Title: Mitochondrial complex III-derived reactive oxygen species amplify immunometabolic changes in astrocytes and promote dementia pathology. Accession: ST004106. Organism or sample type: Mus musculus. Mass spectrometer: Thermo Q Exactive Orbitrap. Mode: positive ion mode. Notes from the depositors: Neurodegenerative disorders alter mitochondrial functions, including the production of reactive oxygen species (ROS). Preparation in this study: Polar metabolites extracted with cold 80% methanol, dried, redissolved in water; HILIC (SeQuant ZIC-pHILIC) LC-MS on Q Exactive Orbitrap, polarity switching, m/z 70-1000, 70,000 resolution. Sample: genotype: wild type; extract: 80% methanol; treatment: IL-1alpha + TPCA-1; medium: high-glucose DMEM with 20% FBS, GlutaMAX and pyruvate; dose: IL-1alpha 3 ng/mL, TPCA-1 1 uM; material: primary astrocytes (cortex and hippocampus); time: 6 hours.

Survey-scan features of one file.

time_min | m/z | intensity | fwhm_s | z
13.36 | 225.015 | 2.3e5 | 14 | -
13.36 | 309.165 | 7.7e4 | 36 | -
13.36 | 207.005 | 6.8e4 | 15 | -
13.36 | 266.042 | 3.6e4 | 11 | -
13.38 | 283.018 | 1.9e5 | 16 | -
13.40 | 611.025 | 4.9e4 | 16 | -
13.42 | 103.086 | 3.0e5 | 212 | -
13.46 | 132.077 | 4.0e5 | 6 | -
13.46 | 744.081 | 2.4e5 | 14 | 1
13.46 | 426.991 | 9.2e4 | 15 | -
13.46 | 416.859 | 6.9e4 | 20 | -
13.50 | 414.883 | 3.3e5 | 23 | -
13.50 | 353.920 | 4.0e4 | 15 | -
13.53 | 357.933 | 2.7e5 | 58 | -
13.53 | 416.872 | 1.1e5 | 22 | -
13.53 | 358.875 | 1.1e5 | 18 | -
13.53 | 380.857 | 1.1e5 | 19 | -
13.53 | 336.893 | 1.0e5 | 20 | -
13.53 | 438.841 | 8.8e4 | 18 | -
13.53 | 645.130 | 3.9e4 | 13 | -
13.53 | 185.128 | 3.3e4 | 33 | -
13.55 | 118.082 | 5.1e4 | 20 | -
13.55 | 456.839 | 4.4e4 | 19 | -
13.55 | 460.822 | 3.9e4 | 11 | -
13.55 | 360.883 | 3.5e4 | 20 | -
13.57 | 177.050 | 1.8e5 | 13 | -
13.57 | 134.045 | 1.8e5 | 20 | -
13.57 | 415.884 | 4.3e4 | 23 | -
13.59 | 436.865 | 1.7e5 | 22 | -
13.59 | 358.934 | 3.8e4 | 60 | -
13.59 | 359.930 | 3.8e4 | 38 | -
13.59 | 433.886 | 3.6e4 | 18 | -
13.59 | 338.901 | 3.4e4 | 22 | -
13.59 | 478.835 | 3.3e4 | 14 | -
13.61 | 176.037 | 2.2e5 | 15 | -
13.61 | 627.200 | 7.8e4 | 15 | -
13.61 | 460.866 | 3.1e4 | 19 | -
13.63 | 248.076 | 1.8e5 | 30 | 1
13.63 | 295.996 | 1.1e5 | 16 | -
13.63 | 199.032 | 6.1e4 | 13 | -
13.63 | 402.977 | 3.7e4 | 17 | -
13.65 | 263.087 | 1.6e5 | 13 | -
13.65 | 118.082 | 5.0e4 | 25 | -
13.67 | 369.249 | 9.4e4 | 28 | 1
13.67 | 426.007 | 4.7e4 | 19 | -
13.70 | 375.114 | 3.2e4 | 14 | -
13.72 | 404.025 | 2.8e5 | 16 | -
13.74 | 657.122 | 8.4e4 | 16 | -
13.76 | 147.113 | 1.9e5 | 20 | -
13.76 | 298.187 | 1.2e5 | 16 | -
13.76 | 392.287 | 5.5e4 | 361 | -
13.76 | 324.085 | 5.3e4 | 11 | -
13.76 | 179.048 | 4.5e4 | 19 | -
13.76 | 831.081 | 4.4e4 | 18 | 1
13.76 | 484.116 | 3.2e4 | 8 | -
13.76 | 308.109 | 3.1e4 | 14 | -
13.78 | 366.096 | 2.5e5 | 13 | 1
13.78 | 733.103 | 9.2e4 | 14 | 1
13.78 | 340.080 | 8.5e4 | 13 | -
13.78 | 306.075 | 5.4e4 | 14 | -
13.78 | 651.114 | 5.2e4 | 15 | -
13.78 | 248.142 | 4.9e4 | 24 | -
13.78 | 323.078 | 3.9e4 | 14 | -
13.78 | 276.118 | 3.4e4 | 16 | -
13.78 | 308.072 | 3.2e4 | 18 | -
13.80 | 357.249 | 2.6e5 | 23 | 1
13.80 | 588.073 | 6.2e4 | 15 | -
13.80 | 105.074 | 6.0e4 | 211 | -
13.82 | 192.050 | 2.1e5 | 14 | -
13.82 | 179.128 | 7.9e4 | 23 | -
13.82 | 249.071 | 6.4e4 | 14 | -
13.82 | 799.150 | 5.9e4 | 10 | -
13.84 | 821.130 | 5.1e4 | 11 | -
13.86 | 182.081 | 2.2e5 | 8 | -
13.86 | 156.113 | 1.8e5 | 10 | -
13.86 | 126.022 | 1.6e5 | 5 | -
13.86 | 195.036 | 1.6e5 | 11 | -
13.86 | 180.086 | 1.6e5 | 5 | -
13.86 | 162.112 | 1.4e5 | 10 | -
13.86 | 199.001 | 1.1e5 | 6 | -
13.86 | 117.102 | 9.6e4 | 5 | -
13.86 | 140.995 | 7.7e4 | 14 | -
13.86 | 97.076 | 7.1e4 | 288 | -
13.86 | 204.123 | 6.9e4 | 11 | -
13.86 | 170.092 | 6.8e4 | 54 | -
13.86 | 140.082 | 6.7e4 | 9 | -
13.86 | 118.082 | 4.7e4 | 36 | -
13.86 | 133.105 | 4.7e4 | 125 | -
13.86 | 102.066 | 4.4e4 | 145 | -
13.86 | 128.082 | 4.3e4 | 15 | -
13.86 | 168.076 | 4.0e4 | 96 | -
13.86 | 173.092 | 4.0e4 | 16 | -
13.86 | 89.071 | 3.8e4 | 110 | -
13.86 | 157.061 | 3.2e4 | 34 | -
13.88 | 230.964 | 1.5e5 | 19 | -
13.88 | 304.024 | 7.9e4 | 14 | -
13.88 | 394.974 | 5.2e4 | 12 | -
13.88 | 502.899 | 4.5e4 | 17 | -
13.91 | 204.026 | 1.2e5 | 14 | -
13.91 | 404.923 | 1.2e5 | 18 | 1
